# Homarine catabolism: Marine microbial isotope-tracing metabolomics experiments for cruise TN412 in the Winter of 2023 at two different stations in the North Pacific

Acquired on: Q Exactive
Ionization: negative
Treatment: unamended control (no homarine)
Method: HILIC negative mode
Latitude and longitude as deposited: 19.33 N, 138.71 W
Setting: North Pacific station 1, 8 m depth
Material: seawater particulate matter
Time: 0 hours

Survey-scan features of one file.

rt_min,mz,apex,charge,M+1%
4.81,222.970,2.6e4,-,-
4.83,250.037,4.1e4,-,-
4.84,226.981,3.6e4,-,-
4.89,89.023,5.7e4,-,-
4.89,157.086,3.4e4,-,-
4.95,146.024,5.4e4,-,-
4.95,157.012,3.8e4,-,-
4.97,214.082,1.8e5,-,-
4.97,134.046,1.1e5,-,-
4.97,61.027,8.4e4,-,-
4.97,116.933,4.2e4,-,-
4.98,132.056,6.1e4,-,-
4.98,120.056,4.8e4,-,-
4.98,105.045,3.5e4,-,-
5.00,91.029,9.6e4,-,-
5.00,92.024,3.7e4,-,-
5.01,103.039,1.3e5,-,-
5.01,96.008,2.9e4,-,-
5.01,124.057,2.7e4,-,-
5.03,155.001,9.4e4,-,-
5.06,227.202,4.6e4,-,-
5.06,185.012,3.8e4,-,-
5.09,87.008,1.2e5,-,-
5.09,473.283,5.9e4,-,-
5.13,83.035,5.2e4,-,-
5.15,84.008,1.0e5,-,-
5.15,139.006,7.8e4,-,-
5.16,283.629,5.1e4,-,-
5.18,311.169,4.1e4,-,-
5.19,61.027,8.0e4,-,-
5.21,207.066,1.1e5,-,-
5.21,82.960,4.1e4,-,-
5.24,114.019,3.0e4,-,-
5.26,281.249,4.0e4,-,-
5.26,101.980,4.0e4,-,-
5.27,61.027,8.3e4,-,-
5.29,228.070,5.0e4,-,-
5.30,107.035,1.6e5,-,-
5.30,109.040,1.2e5,-,-
5.30,132.056,1.0e5,-,-
5.32,211.277,3.8e4,-,-
5.35,61.005,3.9e4,-,-
5.36,74.990,6.2e4,-,-
5.38,115.039,1.6e5,-,-
5.38,151.039,4.5e4,-,-
5.39,214.081,1.7e5,-,-
5.42,92.024,3.3e4,-,-
5.44,99.044,3.0e4,-,-
5.45,144.975,6.2e4,-,-
5.45,417.976,3.9e4,-,-
5.47,116.927,6.6e4,-,-
5.47,137.035,4.8e4,-,-
5.50,227.202,4.1e4,-,-
5.50,95.975,4.1e4,-,-
5.52,113.023,2.7e4,-,-
5.53,172.957,6.2e4,-,-
5.53,82.029,5.1e4,-,-
5.53,154.947,2.6e4,-,-
5.58,157.086,3.5e4,-,-
5.59,212.877,4.7e4,-,-
5.61,123.055,5.9e4,-,-
5.61,71.013,4.8e4,-,-
5.61,151.039,4.7e4,-,-
5.61,226.974,4.0e4,-,-
5.62,228.070,4.9e4,-,-
5.62,117.018,4.2e4,-,-
5.62,357.062,3.9e4,-,-
5.64,283.629,4.5e4,-,-
5.64,107.049,3.5e4,-,-
5.67,170.996,6.5e4,-,-
5.72,293.176,7.6e4,-,-
5.72,61.027,7.4e4,-,-
5.72,311.169,4.2e4,-,-
5.72,178.026,3.7e4,-,-
5.73,143.107,1.3e5,-,-
5.73,61.036,9.0e4,-,-
5.75,95.975,3.6e4,-,-
5.75,250.036,3.4e4,-,-
5.79,188.905,3.5e4,-,-
5.79,144.975,3.2e4,-,-
5.82,116.933,5.1e4,-,-
5.84,61.017,2.0e5,-,-
5.85,105.045,6.0e4,-,-
5.87,228.070,4.9e4,-,-
5.88,65.997,7.2e4,-,-
5.88,61.005,6.2e4,-,-
5.88,107.043,3.7e4,-,-
5.88,129.018,3.5e4,-,-
5.90,283.629,5.3e4,-,-
5.90,207.945,5.0e4,-,-
5.91,143.071,4.0e4,-,-
5.93,148.025,4.6e4,-,-
5.94,61.027,8.7e4,-,-
5.94,226.968,5.5e4,-,-
5.94,311.169,4.9e4,-,-
5.98,141.001,1.3e5,-,-
5.98,101.980,3.9e4,-,-
5.99,243.899,7.1e4,-,-
6.01,61.115,2.2e5,-,-
6.01,401.899,1.1e5,-,-
6.01,231.944,8.9e4,-,-
6.02,209.949,2.2e5,-,-
6.02,316.922,9.9e4,-,-
6.04,486.877,7.3e4,-,-
6.04,273.077,6.2e4,-,-
6.05,154.087,8.4e4,-,-
6.05,248.894,5.9e4,-,-
6.08,61.005,7.8e4,-,-
6.11,152.038,6.0e4,-,-
6.13,107.035,1.8e5,-,-
6.13,82.040,1.1e5,-,-
6.13,68.013,8.1e4,-,-
6.13,252.930,5.3e4,-,-
6.14,214.081,1.9e5,-,-
6.14,129.018,3.8e4,-,-
6.18,61.998,1.2e5,-,-
6.19,207.945,4.8e4,-,-
6.24,112.985,7.0e4,-,-
6.24,157.011,4.3e4,-,-
6.24,107.049,3.2e4,-,-
6.25,91.039,2.1e5,-,-
6.25,107.035,1.8e5,-,-
6.25,273.917,4.0e4,-,-
6.27,227.202,4.1e4,-,-
6.28,115.003,2.6e4,-,-
6.30,214.080,1.7e5,-,-
6.31,293.176,6.1e4,-,-
6.33,172.007,7.8e4,-,-
6.33,250.037,5.1e4,-,-
6.35,91.029,1.8e5,-,-
6.35,145.051,1.4e5,-,-
6.41,207.066,6.4e4,-,-
6.41,144.975,5.5e4,-,-
6.44,61.027,6.9e4,-,-
6.45,141.001,1.0e5,-,-
6.47,400.868,5.9e4,-,-
6.47,87.008,4.4e4,-,-
6.48,132.056,2.0e5,-,-
6.48,120.056,1.2e5,-,-
6.48,105.045,1.1e5,-,-
6.48,92.024,1.0e5,-,-
6.48,157.051,7.7e4,-,-
6.48,121.051,7.2e4,-,-
6.48,131.035,6.3e4,-,-
6.48,171.066,5.2e4,-,-
6.48,124.051,4.2e4,-,-
6.50,151.039,6.3e4,-,-
6.50,148.051,4.6e4,-,-
6.50,107.024,3.9e4,-,-
6.50,122.071,2.8e4,-,-
6.51,78.918,3.2e4,-,-
6.53,111.055,4.7e4,-,-
6.53,95.024,3.8e4,-,-
6.55,145.051,8.8e4,-,-
6.55,111.019,7.9e4,-,-
6.55,107.043,5.4e4,-,-
6.56,61.002,8.6e4,-,-
6.56,124.057,3.0e4,-,-
6.59,148.025,4.6e4,-,-
6.61,137.035,4.2e4,-,-
6.61,118.040,4.0e4,-,-
6.62,212.132,5.8e4,-,-
6.64,141.000,1.1e5,-,-
6.64,61.004,8.0e4,-,-
6.64,82.960,4.3e4,-,-
6.67,334.897,7.6e4,-,-
6.68,148.112,5.6e4,-,-
6.68,117.018,4.8e4,-,-
6.68,96.969,3.5e4,-,-
6.70,141.000,1.2e5,-,-
6.72,61.027,8.0e4,-,-
6.72,473.283,5.1e4,-,-
6.72,417.976,4.0e4,-,-
6.72,143.071,2.8e4,-,-
6.75,294.904,1.1e5,-,-
6.75,137.035,5.1e4,-,-
6.75,227.201,2.9e4,-,-
6.76,82.040,2.0e5,-,-
6.76,145.051,2.0e5,-,-
6.76,92.024,2.0e5,-,-
6.76,65.013,1.9e5,-,-
6.76,68.013,1.6e5,-,-
6.76,120.056,1.6e5,-,-
6.76,136.051,1.4e5,-,-
6.76,134.035,1.3e5,-,-
6.76,105.045,1.3e5,-,-
6.76,130.040,1.3e5,-,-
6.76,111.055,1.2e5,-,-
6.76,82.029,1.2e5,-,-
6.76,150.066,1.1e5,-,-
6.76,81.045,1.1e5,-,-
6.76,121.051,9.7e4,-,-
6.76,138.066,9.3e4,-,-
6.76,123.055,9.3e4,-,-
6.76,110.035,7.8e4,-,-
6.76,107.024,6.9e4,-,-
6.76,147.067,6.5e4,-,-
6.76,159.067,5.4e4,-,-
6.76,72.992,3.6e4,-,-
6.78,61.017,1.6e5,-,-
6.78,101.980,5.1e4,-,-
6.78,61.006,4.0e4,-,-
6.78,78.918,3.3e4,-,-
6.81,129.055,4.9e4,-,-
6.81,90.970,2.7e4,-,-
6.82,238.128,5.9e4,-,-
6.85,164.071,1.1e5,-,-
6.87,214.081,2.1e5,-,-
6.87,74.024,3.0e4,-,-
6.89,118.040,6.3e4,-,-
6.89,162.067,3.8e4,-,-
6.90,172.121,4.4e4,-,-
6.92,131.035,6.2e4,-,-
6.92,124.051,5.8e4,-,-
6.92,171.067,5.4e4,-,-
6.92,91.039,3.3e4,-,-
6.93,82.029,1.3e5,-,-
6.93,136.051,6.3e4,-,-
6.93,148.051,5.4e4,-,-
6.93,211.277,4.3e4,-,-
6.93,94.029,3.9e4,-,-
6.96,100.039,3.2e4,-,-
6.99,132.056,1.7e5,-,-
6.99,221.155,4.9e4,-,-
7.01,146.965,2.1e5,-,-
7.01,95.975,4.0e4,-,-
7.04,228.070,5.3e4,-,-
7.05,61.027,8.6e4,-,-
7.05,283.629,4.5e4,-,-
7.05,107.049,3.3e4,-,-
7.05,128.034,3.2e4,-,-
7.07,82.040,1.1e5,-,-
7.07,110.035,3.2e4,-,-
7.09,114.019,4.1e4,-,-
7.09,186.078,3.7e4,-,-
7.09,143.070,3.7e4,-,-
7.09,96.984,2.9e4,-,-
7.10,101.980,5.6e4,-,-
7.12,85.028,1.5e5,-,-
7.12,65.997,6.5e4,-,-
7.12,159.067,3.9e4,-,-
7.12,137.035,2.8e4,-,-
7.15,151.039,4.2e4,-,-
7.16,162.067,3.1e4,-,-
7.19,214.081,1.7e5,-,-
7.19,135.030,4.5e4,-,-
7.19,148.025,3.3e4,-,-
7.22,61.027,9.7e4,-,-
7.24,212.018,5.6e4,-,-
7.24,115.003,2.6e4,-,-
7.25,137.035,4.1e4,-,-
7.27,79.956,7.9e4,-,-
7.27,136.051,5.8e4,-,-
7.27,157.051,4.5e4,-,-
7.28,226.960,3.8e4,-,-
7.28,134.972,3.2e4,-,-
7.30,95.979,1.4e5,-,-
7.30,65.013,1.1e5,-,-
7.30,68.013,1.1e5,-,-
7.30,107.043,9.0e4,-,-
7.30,65.997,8.3e4,-,-
7.30,123.055,6.9e4,-,-
7.30,121.051,6.7e4,-,-
7.30,151.039,5.2e4,-,-
7.30,150.067,4.5e4,-,-
7.31,87.008,5.9e4,-,-
7.31,124.015,2.6e4,-,-
7.33,141.001,1.1e5,-,-
7.35,133.051,3.7e4,-,-
7.36,212.016,4.1e4,-,-
7.41,250.037,5.3e4,-,-
7.42,61.010,4.4e4,-,-
7.42,117.018,4.2e4,-,-
7.44,107.024,3.8e4,-,-
7.45,101.980,3.8e4,-,-
7.45,204.913,3.1e4,-,-
7.47,95.975,4.5e4,-,-
7.51,78.918,5.1e4,-,-
7.51,96.969,4.8e4,-,-
7.51,96.008,3.5e4,-,-
7.53,86.024,9.4e4,-,-
7.53,171.067,4.9e4,-,-
7.54,118.941,9.5e4,-,-
7.54,80.916,4.9e4,-,-
7.54,136.051,4.6e4,-,-
7.54,137.035,4.5e4,-,-
7.54,117.018,4.5e4,-,-
7.54,158.934,3.7e4,-,-
7.54,188.093,3.6e4,-,-
7.56,182.049,1.0e5,-,-
7.56,100.039,3.9e4,-,-
7.58,134.035,5.6e4,-,-
7.58,131.035,4.2e4,-,-
7.58,96.984,3.0e4,-,-
7.59,141.001,1.4e5,-,-
7.59,140.985,1.0e5,-,-
7.59,163.061,6.4e4,-,-
7.59,122.975,5.3e4,-,-
7.59,95.951,4.4e4,-,-
7.62,116.928,7.4e4,-,-
7.64,130.086,1.0e5,-,-
7.64,211.277,5.0e4,-,-
7.67,61.027,8.6e4,-,-
7.67,145.051,7.9e4,-,-
7.67,110.035,6.4e4,-,-
7.67,136.051,5.1e4,-,-
7.67,61.037,4.8e4,-,-
7.68,155.082,3.3e4,-,-
7.68,154.086,3.3e4,-,-
7.68,137.035,2.4e4,-,-
7.70,250.037,5.4e4,-,-
7.70,130.040,4.7e4,-,-
7.70,107.043,4.4e4,-,-
7.70,82.960,3.2e4,-,-
7.71,118.040,4.6e4,-,-
7.71,148.051,3.9e4,-,-
7.71,221.154,3.7e4,-,-
7.71,133.051,3.2e4,-,-
7.73,92.049,1.2e5,-,-
7.74,148.025,4.7e4,-,-
7.74,226.957,3.7e4,-,-
7.76,68.013,7.8e4,-,-
7.76,134.035,5.2e4,-,-
7.76,61.011,4.3e4,-,-
7.77,61.027,7.1e4,-,-
7.79,61.002,1.0e5,-,-
7.80,336.328,4.1e4,-,-
7.80,95.024,4.1e4,-,-
7.82,150.066,4.2e4,-,-
7.82,78.918,4.0e4,-,-
7.84,214.081,1.8e5,-,-
7.84,272.019,1.0e5,-,-
7.84,95.975,4.2e4,-,-
7.85,151.039,4.9e4,-,-
7.85,417.976,3.3e4,-,-
7.87,168.049,1.1e5,-,-
7.87,111.019,4.5e4,-,-
7.87,117.018,4.4e4,-,-
7.90,61.027,8.3e4,-,-
7.91,377.983,9.0e4,-,-
7.93,96.969,4.2e4,-,-
7.93,124.064,2.7e4,-,-
7.97,473.283,4.8e4,-,-
7.99,188.092,3.0e4,-,-
8.00,116.071,6.4e4,-,-
8.00,119.034,4.9e4,-,-
8.00,204.913,3.1e4,-,-
8.03,116.071,1.0e5,-,-
8.03,61.027,9.6e4,-,-
8.03,87.008,6.3e4,-,-
8.06,178.072,9.7e4,-,-
8.06,107.049,2.9e4,-,-
8.08,238.128,3.9e4,-,-
8.09,129.055,5.3e4,-,-
8.11,61.004,7.9e4,-,-
8.12,169.098,2.1e5,-,-
8.12,212.877,5.5e4,-,-
8.14,130.086,7.7e4,-,-
8.14,82.960,4.7e4,-,-
8.14,72.992,4.1e4,-,-
8.15,107.035,1.5e5,-,-
8.15,132.056,1.2e5,-,-
8.15,65.013,8.1e4,-,-
8.15,61.002,7.5e4,-,-
8.15,157.011,4.8e4,-,-
8.17,161.045,5.5e4,-,-
8.17,101.980,3.9e4,-,-
8.17,173.957,3.1e4,-,-
8.20,120.056,6.6e4,-,-
8.22,166.957,8.2e4,-,-
8.22,80.916,3.1e4,-,-
8.25,129.055,4.2e4,-,-
8.26,283.629,4.8e4,-,-
8.28,162.041,2.2e5,-,-
8.28,336.328,3.0e4,-,-
8.28,221.154,2.8e4,-,-
8.29,103.998,1.0e5,-,-
8.29,250.037,8.2e4,-,-
8.29,96.969,6.5e4,-,-
8.31,159.029,9.0e4,-,-
8.31,212.877,4.1e4,-,-
8.31,406.903,3.7e4,-,-
8.32,228.070,5.8e4,-,-
8.32,96.008,3.5e4,-,-
8.32,148.025,3.2e4,-,-
8.34,91.029,1.9e5,-,-
8.34,92.024,1.3e5,-,-
8.34,65.013,1.3e5,-,-
8.34,82.029,1.2e5,-,-
8.34,61.027,9.1e4,-,-
8.34,86.024,8.2e4,-,-
8.34,95.024,6.9e4,-,-
8.34,123.055,5.9e4,-,-
8.35,213.013,1.0e5,-,-
8.37,190.009,1.2e5,-,-
8.37,141.001,1.2e5,-,-
8.37,171.138,5.0e4,-,-
8.37,339.124,3.0e4,-,-
8.38,150.016,2.1e5,-,-
8.38,295.974,5.2e4,-,-
